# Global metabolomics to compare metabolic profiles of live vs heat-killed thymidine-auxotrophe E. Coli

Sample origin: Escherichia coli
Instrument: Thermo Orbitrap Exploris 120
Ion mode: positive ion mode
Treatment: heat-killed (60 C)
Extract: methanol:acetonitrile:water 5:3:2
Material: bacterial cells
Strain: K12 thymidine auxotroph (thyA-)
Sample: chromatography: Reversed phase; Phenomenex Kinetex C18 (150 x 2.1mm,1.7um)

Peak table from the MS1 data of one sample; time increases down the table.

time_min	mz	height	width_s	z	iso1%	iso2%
3.29	535.400	1.7e5	2	2	65	-
3.29	235.167	6.1e4	2	-	-	-
3.29	214.109	5.0e4	5	-	-	-
3.29	222.171	4.9e4	6	-	-	-
3.29	864.618	4.9e4	6	1	52	-
3.29	723.479	4.0e4	11	-	-	-
3.29	540.356	3.7e4	2	-	-	-
3.29	284.295	2.1e5	2	1	21	-
3.29	179.129	1.6e5	5	-	-	-
3.29	537.878	1.3e5	2	2	42	-
3.29	220.156	6.3e4	24	-	-	-
3.29	869.573	5.3e4	6	1	59	-
3.29	164.118	5.2e4	5	-	-	-
3.29	110.522	5.2e4	1	-	-	-
3.29	755.558	5.0e4	4	-	-	-
3.29	383.313	4.9e4	3	-	-	-
3.29	272.162	3.8e4	2	-	-	-
3.30	727.526	5.4e4	4	-	-	-
3.31	158.964	5.6e5	16	-	-	-
3.31	513.387	1.5e5	2	2	59	-
3.31	732.481	4.0e4	5	-	-	-
3.31	133.033	3.7e4	2	-	-	-
3.32	515.865	1.1e5	2	2	60	-
3.32	310.310	8.8e4	2	-	-	-
3.33	493.852	8.2e4	2	-	-	-
3.33	133.033	5.1e4	1	-	-	-
3.33	491.374	1.0e5	2	2	57	-
3.33	737.492	4.5e4	12	-	-	-
3.33	111.023	3.7e4	2	-	-	-
3.34	494.354	4.3e4	2	-	-	-
3.34	503.311	1.2e5	4	1	28	-
3.35	632.277	2.0e5	5	1	29	-
3.35	133.033	4.6e4	2	-	-	-
3.35	471.838	5.7e4	2	2	74	-
3.35	214.108	4.7e4	3	-	-	-
3.35	183.124	4.5e4	17	-	-	-
3.36	732.415	9.5e5	2	1	42	10
3.36	760.446	7.3e5	2	1	48	11
3.36	783.425	1.4e5	3	1	58	-
3.36	753.344	8.1e4	2	1	39	-
